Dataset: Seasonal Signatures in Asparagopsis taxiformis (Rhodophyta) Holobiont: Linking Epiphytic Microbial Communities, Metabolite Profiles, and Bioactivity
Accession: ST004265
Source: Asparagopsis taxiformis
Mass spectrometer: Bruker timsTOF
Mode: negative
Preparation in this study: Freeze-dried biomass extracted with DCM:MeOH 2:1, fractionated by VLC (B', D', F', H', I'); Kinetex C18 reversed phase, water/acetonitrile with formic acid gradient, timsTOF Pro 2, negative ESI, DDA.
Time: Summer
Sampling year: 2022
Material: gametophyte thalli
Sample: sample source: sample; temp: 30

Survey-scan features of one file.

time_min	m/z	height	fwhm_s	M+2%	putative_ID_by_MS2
0.43	317.0555	4.3e4	12	-
0.43	415.1462	8.5e3	15	-
0.46	253.0932	1.5e6	15	-
0.46	141.0170	3.2e5	9	-
0.46	138.8753	1.8e5	9	-
0.46	136.8776	1.3e5	9	-
0.46	313.1146	1.1e5	15	-	C11H21O10-
0.46	284.7335	1.0e5	7	-
0.46	286.7314	9.9e4	7	-
0.46	223.0204	7.6e4	7	-
0.46	116.9726	5.9e4	7	-
0.46	240.7838	5.1e4	6	-
0.46	538.8321	4.5e4	6	-
0.46	264.7369	4.1e4	6	-
0.46	540.8299	4.1e4	6	-
0.46	262.7389	4.0e4	6	-
0.46	218.7892	3.9e4	6	-
0.46	282.7355	3.5e4	6	-
0.46	242.7816	3.4e4	6	-
0.46	160.8432	3.4e4	5	-
0.46	201.9910	3.1e4	6	-
0.46	220.7870	3.1e4	6	-
0.46	288.7295	3.0e4	6	-
0.46	199.9929	2.9e4	6	-
0.46	244.9233	2.9e4	7	-
0.46	242.9255	2.8e4	7	-
0.46	518.8385	2.7e4	6	-
0.46	516.8408	2.6e4	6	-
0.46	238.7858	2.4e4	6	-
0.46	177.8697	2.2e4	9	-
0.46	772.9396	2.1e4	6	-
0.46	198.9757	2.1e4	6	-
0.46	118.9696	2.0e4	7	-
0.46	770.9419	1.9e4	6	-
0.46	305.0234	1.9e4	7	-
0.46	228.8978	1.9e4	7	-
0.46	226.8998	1.9e4	7	-
0.46	216.7916	1.7e4	6	-
0.46	158.8451	1.7e4	11	-
0.46	266.7348	1.7e4	6	-
0.46	162.8410	1.6e4	11	-
0.46	218.8807	1.5e4	6	-
0.46	472.8902	1.4e4	6	-
0.46	260.7411	1.3e4	6	-
0.46	366.6448	1.3e4	6	-
0.46	520.8361	1.2e4	6	-
0.46	193.0719	1.1e4	13	-
0.46	474.8883	1.0e4	6	-
0.46	324.9288	1.0e4	7	-
0.46	176.8367	9.5e3	6	-
0.46	168.0336	9.4e3	10	-
0.46	514.8438	9.3e3	6	-
0.46	152.9369	9.2e3	7	-
0.46	300.8840	8.0e3	6	-
0.46	209.0047	7.9e3	7	-
0.46	420.9610	7.1e3	9	-
0.46	250.7397	6.4e3	11	-
0.46	258.9844	5.7e3	9	-
0.46	294.6895	4.6e3	18	-
0.46	252.7376	4.5e3	15	-
0.46	277.0061	3.2e3	9	-
0.50	126.9050	1.1e6	7	-
0.50	182.8251	8.0e5	9	-
0.50	333.0195	5.7e5	7	101
0.50	180.8271	4.2e5	9	-
0.50	436.9255	4.1e5	7	48
0.50	184.8230	4.0e5	9	-
0.50	289.0701	2.3e5	7	34
0.50	124.9915	2.2e5	9	11
0.50	392.9756	2.1e5	7	26
0.50	434.9274	2.0e5	7	-
0.50	390.9779	1.7e5	7	-
0.50	110.9758	1.6e5	7	-
0.50	160.9221	1.2e5	7	-
0.50	162.9201	1.1e5	7	-
0.50	691.0255	7.3e4	7	52
0.50	381.0058	4.3e4	7	-
0.50	228.8136	4.2e4	7	-
0.50	140.8726	4.1e4	7	-
0.50	230.8114	3.8e4	7	-
0.50	689.0279	3.7e4	7	-
0.50	347.0287	3.4e4	7	-
0.50	647.0762	3.2e4	7	-
0.50	242.8338	2.9e4	9	-
0.50	198.8841	2.6e4	9	-
0.50	645.0783	2.3e4	7	-
0.50	349.0257	2.3e4	7	-
0.50	196.8865	2.0e4	9	-
0.50	244.8317	1.8e4	9	-
0.50	220.8786	1.8e4	7	-
0.50	240.8358	1.4e4	9	-
0.50	152.0387	1.3e4	7	-
0.50	384.8456	1.3e4	7	-
0.50	542.8268	1.3e4	9	-
0.50	340.8960	1.2e4	9	-
0.50	414.9459	1.1e4	9	-
0.50	386.8437	1.0e4	7	-
0.50	200.8815	9.4e3	9	-
0.50	146.9063	8.8e3	9	-
0.50	148.9044	8.7e3	9	-
0.50	418.9637	8.6e3	9	-
0.50	106.9809	8.3e3	11	-
0.50	154.9336	8.1e3	7	-
0.50	412.9483	7.3e3	9	-
0.50	520.9933	7.3e3	9	-
0.50	103.0037	7.3e3	7	-
0.50	497.0706	7.1e3	11	-
0.50	212.8842	6.8e3	7	-
0.50	318.9940	6.8e3	11	-
0.50	214.8822	6.3e3	7	-
0.50	518.9962	6.3e3	7	-
0.50	456.8977	6.2e3	7	-
0.50	163.8967	6.2e3	7	-
0.50	742.9678	5.7e3	7	-
0.50	165.8946	5.5e3	7	-
0.50	540.8995	4.8e3	7	-
0.50	130.8902	4.8e3	7	-
0.50	475.0454	4.5e3	9	-
0.50	365.0322	4.5e3	9	-
0.50	124.0074	4.1e3	9	-
0.50	206.9943	4.0e3	9	-
0.50	522.8701	3.7e3	7	-
0.50	102.9570	3.6e3	9	-
0.50	542.8952	3.3e3	7	-
0.50	494.9517	3.2e3	7	-
0.53	172.8431	2.6e5	7	-
0.53	170.8451	1.3e5	7	-
0.53	174.8410	1.3e5	7	-
0.53	218.8314	1.0e5	7	-
0.53	220.8295	7.2e4	7	-
0.53	216.8332	5.5e4	7	-
0.53	417.0871	4.7e4	11	17
0.53	354.9898	4.3e4	7	110
0.53	507.1939	4.2e4	9	-
0.53	220.9308	2.9e4	11	103
0.53	214.8352	2.7e4	6	-
0.53	477.0964	2.3e4	9	38
0.53	176.9813	2.3e4	11	44
0.53	311.0396	2.2e4	9	52
0.53	611.0897	2.1e4	7	-
0.53	283.0292	2.0e4	11	17
0.53	609.0919	1.8e4	7	-
0.53	128.8933	1.8e4	6	-
0.53	436.9922	1.7e4	11	101
0.53	499.0897	1.6e4	9	-
0.53	529.1636	1.5e4	7	-
0.53	364.9407	1.4e4	11	23
0.53	498.9999	1.4e4	6	-
0.53	299.0064	1.4e4	11	-
0.53	458.8959	1.1e4	9	-
0.53	258.8114	1.0e4	9	-
0.53	497.0031	1.0e4	7	-
0.53	134.0474	1.0e4	7	-
0.53	559.0974	8.8e3	7	-
0.53	565.1432	7.9e3	7	-
0.53	589.1915	7.8e3	9	-
0.53	337.0412	7.6e3	7	-
0.53	214.8615	7.0e3	9	-
0.53	322.9888	6.8e3	7	-
0.53	393.0425	6.7e3	11	-
0.53	358.9861	6.4e3	8	-
0.53	304.9323	6.3e3	9	-
0.53	460.8933	6.2e3	7	-
0.53	206.9137	6.0e3	9	-
0.53	208.9123	5.6e3	11	-
0.53	256.8136	5.3e3	8	-
0.53	260.8093	5.2e3	8	-
0.53	302.9342	4.9e3	11	-
0.53	320.9911	4.5e3	9	-
0.53	579.0041	4.4e3	8	-
0.53	318.9119	4.4e3	8	-
0.53	320.9095	4.3e3	8	-
0.53	224.9264	4.0e3	9	-
0.53	395.0402	3.9e3	11	-
0.53	143.0351	3.4e3	13	-
0.53	128.0355	3.4e3	13	-
0.53	101.0246	3.3e3	16	-
0.53	418.0115	3.2e3	8	-
0.56	335.0842	1.1e5	11	18
0.56	343.0377	5.4e4	12	34
0.56	238.9064	2.4e4	11	-
0.56	236.9084	2.4e4	11	-
0.56	192.9589	1.5e4	11	-
0.56	493.0743	1.4e4	9	55
0.56	362.9427	1.3e4	11	-
0.56	321.0681	1.0e4	13	-
0.56	411.0824	9.4e3	11	-
0.56	380.9180	8.3e3	7	-
0.56	378.9201	7.3e3	7	-
0.56	575.0760	6.9e3	9	-
0.56	322.9301	6.0e3	7	-
0.56	212.8640	5.5e3	9	-
0.56	403.0710	5.4e3	9	-
0.56	433.0637	5.2e3	9	-
0.56	170.9786	5.2e3	9	-
0.56	485.0501	5.2e3	7	-
0.56	320.9323	5.0e3	7	-
0.56	206.9818	4.4e3	13	-
0.56	432.9855	4.2e3	8	-
0.56	441.0178	4.1e3	7	-
